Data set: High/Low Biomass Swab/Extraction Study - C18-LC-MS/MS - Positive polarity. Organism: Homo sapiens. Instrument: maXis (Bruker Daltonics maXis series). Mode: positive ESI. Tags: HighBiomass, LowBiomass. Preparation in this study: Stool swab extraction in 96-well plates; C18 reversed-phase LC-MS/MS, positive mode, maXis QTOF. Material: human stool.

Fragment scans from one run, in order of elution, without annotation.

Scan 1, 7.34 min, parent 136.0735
124.057	72
136.073	100

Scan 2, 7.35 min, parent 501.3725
136.059	34
155.054	31
158.086	29
158.963	30
165.089	29
172.095	28
203.130	33
233.176	28
261.106	51
265.152	39
302.994	28
436.002	33
446.316	38
479.845	29
481.959	28
498.284	28
499.354	49
501.370	100

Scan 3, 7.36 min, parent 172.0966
86.059	87
114.090	100
139.107	75
142.063	76
154.962	65

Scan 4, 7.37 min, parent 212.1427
105.034	95
107.072	36
125.062	36
130.087	56
145.187	10
149.059	67
150.062	35
150.079	59
153.139	54
177.118	55
192.974	58
195.093	50
196.066	59
200.241	5
212.145	100

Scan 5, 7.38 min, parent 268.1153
101.063	23
163.146	19
172.099	27
173.109	19
177.010	19
186.113	74
187.111	24
195.121	22
203.141	21
210.083	22
211.115	26
211.208	19
212.145	20
234.161	19
249.144	25
252.284	23
264.899	20
268.113	100

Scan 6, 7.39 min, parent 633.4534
85.028	53
87.043	53
147.078	62
166.125	86
175.128	59
186.126	66
209.118	48
239.085	51
254.180	79
261.111	48
303.121	66
315.188	47
337.102	51
352.220	55
544.367	61
551.007	58
630.405	54
633.447	100

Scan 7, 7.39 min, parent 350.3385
109.100	45
111.117	45
114.088	47
124.121	39
151.094	81
196.066	26
269.133	36
279.126	31
283.143	27
292.911	28
299.233	40
306.140	31
308.263	27
313.261	27
317.264	27
333.291	27
334.290	36
350.340	100

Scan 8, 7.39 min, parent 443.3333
90.912	28
91.052	29
100.076	35
144.106	31
201.131	31
205.098	24
224.101	25
225.114	29
233.079	34
253.182	27
261.137	24
325.174	26
383.173	29
401.082	27
401.125	29
440.384	29
441.299	29
443.334	100

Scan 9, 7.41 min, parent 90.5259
79.015	42
88.025	100

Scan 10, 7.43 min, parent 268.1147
88.048	50
98.099	43
101.059	35
129.100	41
132.995	37
141.978	46
158.155	41
172.099	72
186.116	56
187.116	41
195.045	50
203.136	94
208.102	36
227.288	37
229.218	37
249.143	66
256.926	55
268.115	100

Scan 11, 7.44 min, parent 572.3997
81.030	38
95.086	36
115.073	33
117.094	100
135.103	36
157.101	43
158.882	35
175.130	53
186.124	75
215.144	37
240.094	38
244.170	35
273.181	62
302.212	42
337.103	65
338.922	39
365.137	92
570.535	37

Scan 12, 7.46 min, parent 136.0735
92.063	32
98.983	39
136.075	100

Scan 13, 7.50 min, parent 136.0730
91.056	40
117.934	35
136.077	100

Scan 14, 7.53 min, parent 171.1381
87.041	28
107.082	23
130.067	48
171.141	100

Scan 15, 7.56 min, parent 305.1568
151.086	21
157.098	25
169.088	21
169.122	21
180.097	22
211.139	25
219.011	21
220.074	27
236.873	20
238.099	33
247.129	22
259.033	17
260.020	20
261.211	20
285.281	20
287.185	28
289.139	17
305.158	100

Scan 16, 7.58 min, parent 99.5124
87.069	48
97.015	100
97.460	25

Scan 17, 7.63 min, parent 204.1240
87.045	18
135.962	17
144.073	14
159.090	17
165.082	18
170.080	8
176.117	26
186.118	29
187.133	6
190.093	18
202.134	21
204.123	100

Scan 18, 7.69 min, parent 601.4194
115.074	64
117.091	74
157.119	47
175.133	100
186.124	52
215.146	91
233.175	63
244.169	75
262.195	63
264.178	40
273.185	65
298.302	39
313.200	56
331.231	36
337.111	40
345.151	44
448.292	37
568.846	36

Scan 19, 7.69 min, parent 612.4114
81.031	11
117.089	13
158.131	8
175.131	8
186.123	9
224.101	8
244.172	8
244.225	10
273.186	14
273.696	10
302.210	20
331.728	8
360.261	8
387.236	8
403.083	8
601.437	14
609.321	9
612.412	100

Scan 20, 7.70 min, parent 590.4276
87.043	48
99.076	45
117.091	94
124.079	57
155.049	43
175.132	79
194.144	45
204.153	67
224.169	51
233.176	52
254.094	51
263.200	48
289.062	44
309.227	100
349.758	46
355.841	44
572.446	57
587.414	94

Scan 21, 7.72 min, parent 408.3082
96.005	29
133.084	26
151.094	26
178.120	60
221.176	73
236.167	24
250.177	100
251.182	46
253.103	25
266.079	24
266.175	59
267.177	28
338.355	30
363.889	24
366.268	29
369.215	24
376.319	29
406.332	27

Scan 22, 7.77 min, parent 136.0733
96.071	26
109.077	17
136.072	100

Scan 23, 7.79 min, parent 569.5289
80.947	19
166.128	23
218.197	17
226.114	19
248.017	20
251.124	20
257.181	19
264.977	19
269.143	21
299.235	22
338.107	18
359.315	23
387.267	18
487.080	20
532.525	17
552.518	36
567.339	19
569.533	100

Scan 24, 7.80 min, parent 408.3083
81.020	38
82.022	21
108.047	23
168.068	17
199.165	18
206.156	22
221.174	69
222.171	39
236.158	17
239.042	18
249.193	21
250.179	100
266.168	32
294.168	21
306.283	19
362.309	28
392.385	17
406.326	32

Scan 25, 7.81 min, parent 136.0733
90.114	23
95.061	19
95.082	35
108.047	30
113.886	18
121.081	26
136.075	100

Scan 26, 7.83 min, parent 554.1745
85.103	42
143.963	38
175.134	42
204.996	38
207.030	48
223.062	64
225.057	58
255.239	41
266.995	42
268.993	52
281.046	53
297.050	41
297.080	42
301.209	100
355.067	79
371.100	88
372.105	50
386.309	39

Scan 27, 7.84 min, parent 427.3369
95.090	25
142.058	20
191.175	23
199.154	21
205.087	22
235.154	30
236.030	25
249.262	19
253.144	23
281.233	21
294.223	21
295.200	30
387.337	20
403.223	22
407.165	30
425.288	61
425.317	43
427.338	100

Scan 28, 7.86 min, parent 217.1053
87.975	10
101.071	10
113.943	14
130.975	15
134.067	11
157.108	14
158.079	4
158.151	12
163.095	10
177.114	12
187.084	12
200.081	19
217.103	100

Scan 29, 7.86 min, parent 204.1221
87.045	35
97.987	32
127.039	38
130.089	43
131.087	26
144.104	29
146.096	29
162.079	32
163.067	26
163.090	36
176.093	31
184.191	45
188.086	29
188.104	29
204.122	100

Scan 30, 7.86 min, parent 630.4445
101.095	84
108.085	44
117.092	84
118.095	47
175.134	56
175.168	57
186.120	100
187.122	55
215.141	98
233.173	67
244.168	90
271.191	47
273.184	70
282.712	49
378.285	50
445.283	46
450.294	49
488.331	51

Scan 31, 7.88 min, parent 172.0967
87.045	45
88.046	34
114.091	30
132.175	23
143.103	26
154.122	41
172.095	100

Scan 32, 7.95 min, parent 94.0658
93.557	44
94.063	100

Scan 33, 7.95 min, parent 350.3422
91.052	27
123.113	36
142.130	28
151.042	23
172.095	28
186.104	36
208.082	25
212.073	36
264.172	22
272.161	22
285.067	29
309.356	29
311.226	28
315.192	25
333.276	33
334.126	41
348.172	33
350.342	100

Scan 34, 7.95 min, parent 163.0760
107.060	68
118.985	68
119.085	90
121.089	100
153.057	67

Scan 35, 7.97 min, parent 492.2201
165.112	31
172.098	68
173.103	31
184.983	38
194.083	39
207.188	32
233.071	52
254.104	63
261.113	100
263.123	34
305.848	26
355.076	34
365.146	26
373.083	26
376.150	32
421.274	28
425.299	37
446.912	34

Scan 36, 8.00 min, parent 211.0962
90.977	25
101.071	41
126.100	34
130.085	75
131.082	26
149.058	100
149.101	6
150.059	23
150.118	12
159.909	3
168.076	29
168.133	44
169.116	27
171.079	22
175.094	26

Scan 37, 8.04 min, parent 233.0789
87.043	9
94.900	3
107.977	6
125.073	5
130.083	6
172.095	20
173.101	7
173.150	1
175.029	4
175.092	4
188.924	4
190.104	5
215.138	5
233.078	100

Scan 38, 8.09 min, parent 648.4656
101.100	45
108.085	26
117.092	63
137.109	29
173.119	28
175.132	100
204.154	58
254.094	25
288.920	27
291.214	38
305.884	30
320.240	32
337.102	40
406.319	27
448.280	35
496.329	32
621.424	30
646.397	31

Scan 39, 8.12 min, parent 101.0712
100.034	43
100.113	21
100.121	13
100.128	18
101.055	59
101.075	100

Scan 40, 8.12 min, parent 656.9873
101.100	38
115.076	53
117.091	100
175.135	63
186.127	46
215.143	79
228.077	28
233.174	40
244.163	80
262.203	29
271.005	28
291.212	35
302.205	65
437.472	29
447.291	61
502.866	28
621.399	36
655.348	31

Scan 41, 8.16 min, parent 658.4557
99.079	66
101.096	70
115.074	91
166.130	37
185.114	75
186.125	64
197.955	43
209.049	37
215.141	42
233.175	100
244.161	45
291.213	42
329.191	41
329.256	40
350.259	42
371.234	39
389.255	81
505.328	50

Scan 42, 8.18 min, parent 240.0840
85.099	29
87.043	23
97.097	26
105.035	33
109.100	20
123.113	27
127.066	21
129.053	20
158.081	19
163.074	41
164.077	22
168.171	23
172.095	100
173.101	27
180.057	22
184.207	21
224.092	23
240.087	41

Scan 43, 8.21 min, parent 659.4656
101.057	43
115.078	79
117.091	100
177.107	41
185.121	42
186.126	49
214.142	51
215.144	55
233.175	41
244.162	46
272.726	51
292.258	43
323.913	46
334.301	44
387.237	41
447.375	42
487.404	41
656.428	47

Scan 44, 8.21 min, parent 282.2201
89.058	34
97.066	31
131.069	22
135.098	23
163.148	23
169.085	31
172.103	25
177.166	27
183.208	30
186.115	28
200.126	33
211.147	24
219.134	26
221.220	23
223.096	26
226.943	33
247.248	23
282.222	100

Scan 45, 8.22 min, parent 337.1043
115.953	7
121.100	8
128.106	6
129.101	7
142.122	9
156.138	6
157.994	9
192.179	7
197.158	8
209.064	7
254.075	6
255.258	7
257.994	6
272.145	6
291.276	9
296.334	6
335.185	10
337.104	100

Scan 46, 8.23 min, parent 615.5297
133.084	17
138.910	19
149.045	24
226.949	27
232.115	18
254.100	22
256.311	22
286.973	21
303.097	18
318.160	19
331.062	21
337.277	20
338.121	22
374.713	20
450.273	19
582.301	18
613.271	18
615.528	100

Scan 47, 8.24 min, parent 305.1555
89.081	17
113.060	26
164.905	8
165.120	10
173.054	8
200.103	10
220.071	9
241.149	10
251.117	7
264.181	13
278.147	14
278.213	1
288.143	9
303.111	11
303.149	16
303.180	10
303.253	17
305.153	100

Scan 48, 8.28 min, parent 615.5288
115.079	15
153.131	14
172.098	15
222.153	18
225.099	15
285.191	20
298.127	14
329.245	14
332.170	18
333.274	20
365.131	16
374.125	15
446.778	18
488.920	14
535.138	17
536.381	17
613.485	16
615.528	100

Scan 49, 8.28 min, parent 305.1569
80.946	11
131.073	13
164.903	15
165.112	8
171.105	10
188.067	10
212.241	13
217.135	10
221.078	14
227.210	13
239.128	16
245.092	11
249.137	13
264.178	10
265.146	13
276.697	15
303.149	11
305.157	100

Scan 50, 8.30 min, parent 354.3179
97.048	24
100.064	26
107.967	23
156.158	22
233.198	29
239.217	23
240.099	24
293.163	25
295.281	24
313.295	43
324.168	24
331.303	100
332.313	73
338.334	25
340.106	24
349.338	23
352.223	26
354.320	83

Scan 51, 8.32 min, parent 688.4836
115.077	46
117.091	48
157.100	61
159.138	35
176.138	37
186.124	64
215.146	76
233.173	38
273.186	100
329.249	39
331.222	47
389.253	54
447.303	43
505.324	40
561.352	41
563.373	40
621.419	53
686.435	39

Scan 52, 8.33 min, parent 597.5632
175.113	10
183.181	9
233.085	10
267.020	8
291.107	9
327.275	9
331.298	10
337.098	8
353.273	7
356.081	7
357.076	8
364.242	8
387.165	10
429.170	12
579.553	12
580.580	8
594.192	8
597.563	100

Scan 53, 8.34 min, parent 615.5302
89.062	5
228.209	6
237.143	7
281.943	6
301.069	6
307.258	5
329.242	55
330.244	19
333.275	10
355.072	7
371.100	9
372.098	13
373.100	5
487.343	6
558.889	6
609.414	7
613.273	7
615.532	100

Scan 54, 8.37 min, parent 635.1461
117.101	29
137.105	21
291.161	22
302.208	22
311.289	31
329.242	30
331.218	23
371.165	23
389.245	20
413.362	23
424.258	24
473.126	23
619.413	21
632.360	22
633.152	100
633.254	27
633.471	30
635.146	61

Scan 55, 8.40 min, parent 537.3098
80.944	24
121.098	19
155.056	17
172.098	36
201.016	18
214.250	22
221.134	20
254.103	22
257.149	18
307.150	27
337.281	19
361.322	18
364.139	22
367.268	22
423.427	21
449.201	26
535.322	20
537.311	100

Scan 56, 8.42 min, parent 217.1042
80.947	12
107.967	16
116.018	1
116.069	12
149.077	1
153.129	15
158.077	16
159.105	12
172.092	14
188.081	10
194.973	5
199.087	11
215.153	10
217.105	100

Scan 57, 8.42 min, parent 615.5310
155.044	7
173.153	7
177.047	8
188.100	9
244.940	9
306.283	7
328.787	8
329.238	32
331.250	7
333.272	11
367.189	8
440.188	7
457.125	7
573.488	7
576.439	8
583.453	7
613.319	6
615.530	100

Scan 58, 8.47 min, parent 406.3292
127.143	17
149.962	20
207.096	20
207.205	17
249.177	20
267.160	15
273.041	20
282.164	16
282.869	25
286.081	16
288.957	15
325.253	17
345.177	18
360.320	19
361.322	18
370.025	22
404.318	19
406.329	100

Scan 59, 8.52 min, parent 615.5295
108.082	20
125.082	18
133.086	15
176.132	18
177.126	18
201.143	17
248.199	17
261.111	15
305.174	17
333.353	17
337.107	15
339.351	17
377.192	16
413.286	24
517.881	16
567.444	15
613.303	15
615.527	100

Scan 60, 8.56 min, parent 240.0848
85.106	15
87.915	8
89.054	13
111.096	20
111.142	8
117.092	22
123.038	16
158.077	33
163.074	23
167.052	21
172.097	85
173.100	23
179.121	16
195.104	11
196.035	8
199.113	21
213.941	8
240.086	100

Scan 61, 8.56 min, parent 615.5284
144.118	12
157.105	11
175.131	10
179.140	11
212.090	10
255.103	10
265.103	12
288.943	11
313.302	12
329.241	19
335.017	10
337.098	11
361.333	12
431.327	10
471.251	12
611.924	12
613.351	10
615.531	100

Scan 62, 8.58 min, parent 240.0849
81.071	26
90.978	17
95.082	17
158.084	17
163.080	18
164.089	9
172.096	100
177.160	9
179.055	15
185.107	12
199.106	24
205.112	18
214.093	16
222.055	10
240.085	38

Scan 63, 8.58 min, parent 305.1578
82.947	15
151.113	13
162.902	13
169.039	17
172.100	15
174.088	17
223.093	12
233.860	14
235.142	14
245.111	15
246.223	12
247.144	14
249.080	17
257.165	14
291.148	13
292.105	12
303.232	13
305.157	100

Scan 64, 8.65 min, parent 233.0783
86.061	9
87.043	23
125.099	9
130.089	12
146.079	11
151.935	10
157.991	14
158.081	18
161.959	1
172.096	30
173.098	11
175.092	9
176.090	11
192.072	10
212.122	1
213.064	8
216.075	13
233.079	100

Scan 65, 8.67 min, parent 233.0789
87.047	10
88.048	9
97.060	8
111.044	8
128.963	7
130.083	7
172.097	43
173.110	8
174.172	6
178.162	6
179.065	7
190.112	9
190.895	6
191.103	9
205.124	8
216.110	6
218.108	8
233.079	100

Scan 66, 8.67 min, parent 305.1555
107.047	11
134.967	17
161.131	20
162.902	9
164.910	14
199.171	12
233.079	14
262.143	5
271.945	2
276.095	10
286.280	15
288.221	8
289.129	15
303.135	12
303.192	11
305.156	100

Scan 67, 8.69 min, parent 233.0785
87.043	21
130.080	9
137.065	9
158.081	8
172.095	38
173.099	11
173.140	9
174.104	7
203.136	13
210.922	12
233.080	100

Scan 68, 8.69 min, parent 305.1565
104.077	13
113.058	12
125.017	13
162.907	9
188.133	12
203.031	11
206.085	14
227.033	17
248.118	9
249.143	15
253.287	13
262.829	11
288.227	14
289.133	12
301.286	11
303.148	14
303.236	12
305.157	100

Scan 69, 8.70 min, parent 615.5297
136.015	18
151.147	18
283.230	18
305.256	25
311.298	18
312.301	16
314.282	17
365.150	16
366.214	16
455.244	16
482.313	15
541.219	17
546.745	14
568.438	14
612.417	17
613.387	17
613.521	21
615.528	100

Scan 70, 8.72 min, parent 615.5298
97.099	10
133.084	13
185.882	11
194.080	10
228.945	12
254.107	9
298.305	12
300.155	9
312.304	13
322.302	10
470.203	11
512.659	13
580.149	10
594.566	10
597.424	9
612.929	13
613.459	19
615.528	100

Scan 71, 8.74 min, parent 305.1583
77.020	1
146.818	5
163.906	8
164.900	10
182.130	19
197.161	12
237.995	11
244.113	11
249.124	7
260.151	11
303.151	11
305.156	100

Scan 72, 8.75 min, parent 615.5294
98.926	20
147.124	27
182.208	20
184.885	20
206.156	20
215.147	19
248.237	18
298.168	18
302.817	19
333.342	18
334.315	25
395.226	19
527.238	19
552.305	19
612.416	33
612.860	23
613.331	23
615.528	100

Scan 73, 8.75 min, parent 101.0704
95.198	3
101.070	100

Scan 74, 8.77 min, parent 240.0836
83.085	19
97.099	12
105.036	21
122.965	21
133.086	19
139.109	17
156.946	21
158.082	32
163.078	56
172.099	100
173.103	7
185.960	6
195.123	14
198.218	24
223.152	14
238.084	12
240.086	68
